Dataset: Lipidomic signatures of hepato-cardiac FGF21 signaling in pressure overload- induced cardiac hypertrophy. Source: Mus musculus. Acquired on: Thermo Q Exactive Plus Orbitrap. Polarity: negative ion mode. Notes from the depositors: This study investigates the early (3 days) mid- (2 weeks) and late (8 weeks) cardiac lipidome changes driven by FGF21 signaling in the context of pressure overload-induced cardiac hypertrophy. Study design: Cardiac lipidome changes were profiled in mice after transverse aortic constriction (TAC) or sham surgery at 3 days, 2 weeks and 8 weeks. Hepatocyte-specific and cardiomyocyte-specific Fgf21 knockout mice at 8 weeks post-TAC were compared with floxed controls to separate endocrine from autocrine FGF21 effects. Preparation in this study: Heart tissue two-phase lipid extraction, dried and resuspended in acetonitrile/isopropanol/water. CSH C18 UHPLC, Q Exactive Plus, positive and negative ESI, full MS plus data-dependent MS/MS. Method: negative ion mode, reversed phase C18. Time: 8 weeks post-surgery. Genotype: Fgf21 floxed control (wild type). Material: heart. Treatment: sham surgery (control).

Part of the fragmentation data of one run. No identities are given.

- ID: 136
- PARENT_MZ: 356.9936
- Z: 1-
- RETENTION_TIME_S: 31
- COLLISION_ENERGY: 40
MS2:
59.0123;24,64.9509;19,70.0282;16,74.0232;171,79.9558;37,80.9637;82,
86.0232;140,88.0389;89,96.9586;100,100.0391;32,112.9358;30,114.0548;30,
129.0658;44,153.9486;123,155.0816;205,155.9644;60,157.0974;98,196.9912;21,
215.9498;172,220.9912;25,223.0067;30,225.0233;35,240.9817;38,241.0193;18,
252.9827;26,254.9971;15,258.9924;18,264.9785;31,266.9976;999,269.0130;67,
270.9922;29,298.9882;32,313.0038;37,328.9986;39,338.9829;253,356.9939;606

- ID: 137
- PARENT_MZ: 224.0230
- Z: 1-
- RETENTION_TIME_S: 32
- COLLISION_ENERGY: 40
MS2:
79.9559;33,80.9636;999,98.0597;41,114.0547;48,142.0499;98,150.0220;37,
178.0171;17,180.0327;17,196.0279;46,224.0235;487

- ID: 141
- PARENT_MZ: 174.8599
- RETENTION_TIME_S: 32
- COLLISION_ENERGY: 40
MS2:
142.8900;20,174.8591;999

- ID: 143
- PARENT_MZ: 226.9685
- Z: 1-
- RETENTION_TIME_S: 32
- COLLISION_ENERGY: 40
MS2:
57.0331;42,73.0102;151,79.9558;249,80.9637;730,82.9595;136,85.0281;34,
87.9974;291,89.0052;233,93.0331;61,95.0126;30,95.0490;40,96.9587;655,
98.9545;59,99.9244;202,103.0209;897,108.0206;31,112.9360;496,115.0388;184,
121.0649;36,125.9948;38,126.9038;246,139.0394;33,139.0754;99,139.1118;282,
145.0316;48,147.0111;999,147.0472;52,147.0657;37,152.9858;30,163.0061;351,
163.0755;235,165.0554;29,168.9627;171,183.0653;100,183.1015;88,226.9692;381

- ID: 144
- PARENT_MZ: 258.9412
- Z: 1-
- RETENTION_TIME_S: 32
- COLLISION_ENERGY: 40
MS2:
57.0330;90,59.0123;104,72.9916;103,78.9172;69,79.9558;999,80.9637;451,
83.0488;75,85.0282;119,87.0073;146,93.0331;77,96.9587;356,97.0647;73,
98.9477;241,109.0645;96,111.0079;77,111.0437;64,112.9360;201,113.0230;140,
115.0387;217,127.0751;67,129.0545;137,135.0440;88,143.9004;723,144.9083;380,
153.0548;100,153.0912;135,169.0862;62,171.1020;70,178.9829;82,179.0353;61,
197.0812;113,199.0068;131,200.9859;221,215.0921;67,241.0704;75,258.9429;137

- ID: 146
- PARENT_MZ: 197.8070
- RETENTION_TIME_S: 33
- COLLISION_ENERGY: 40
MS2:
57.9743;75,61.9869;999,65.9970;31,66.0335;10,67.0003;12,68.9943;36,
79.9559;16,80.9637;24,88.0389;65,96.9587;20,98.9546;37,100.9447;18,
103.9751;56,112.9359;11,112.9843;23,118.0321;79,129.9745;16,130.0596;12,
134.0057;91,134.0270;27,160.8413;88,162.8382;290,197.8074;186

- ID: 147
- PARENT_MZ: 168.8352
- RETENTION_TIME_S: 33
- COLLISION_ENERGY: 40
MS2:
96.9586;256,110.9744;145,160.0444;70,168.8355;999

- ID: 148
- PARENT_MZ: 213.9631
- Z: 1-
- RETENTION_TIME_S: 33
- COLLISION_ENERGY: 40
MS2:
57.9742;80,134.0058;999,150.0009;151,213.9635;686

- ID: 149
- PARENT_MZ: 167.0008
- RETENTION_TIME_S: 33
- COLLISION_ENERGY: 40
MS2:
61.9870;424,69.0080;172,71.0310;73,79.0538;83,79.9559;999,80.9637;278,
82.9526;419,86.9895;121,87.0261;116,92.9266;138,95.9330;911,96.0190;184,
96.9588;826,98.9477;258,101.0965;96,103.0210;179,123.0108;284,124.0139;763,
167.0004;226

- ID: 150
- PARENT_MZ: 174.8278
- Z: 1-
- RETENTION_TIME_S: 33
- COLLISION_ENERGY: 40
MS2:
53.0426;206,71.0124;410,73.0280;239,74.0232;312,139.9088;179,147.0556;237,
156.9425;252,159.0653;165,167.9554;198,174.8281;999

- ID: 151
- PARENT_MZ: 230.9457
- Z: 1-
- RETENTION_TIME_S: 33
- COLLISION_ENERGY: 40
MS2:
57.0329;21,57.9742;41,61.9867;23,73.0280;12,79.9561;35,87.0074;48,
92.9266;11,94.9236;999,96.9586;14,97.0647;16,102.9554;114,104.9526;101,
125.0960;12,129.0349;11,134.0058;37,135.0095;145,136.0155;12,143.0703;31,
143.9003;17,146.0446;11,151.0393;18,151.0588;14,163.0604;16,165.9780;13,
166.9815;155,169.0864;18,170.9963;16,172.9906;12,173.0437;10,187.0974;13,
213.0770;20,230.9437;106

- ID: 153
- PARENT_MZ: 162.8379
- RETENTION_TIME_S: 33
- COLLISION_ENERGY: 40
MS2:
57.9742;201,61.9869;41,66.8872;18,70.0283;115,71.0123;29,75.0074;19,
79.9557;54,86.0232;51,89.0227;45,92.9945;18,94.9236;999,94.9790;29,
98.0232;24,98.9298;22,104.9524;22,119.0492;22,120.0654;187,132.8478;17
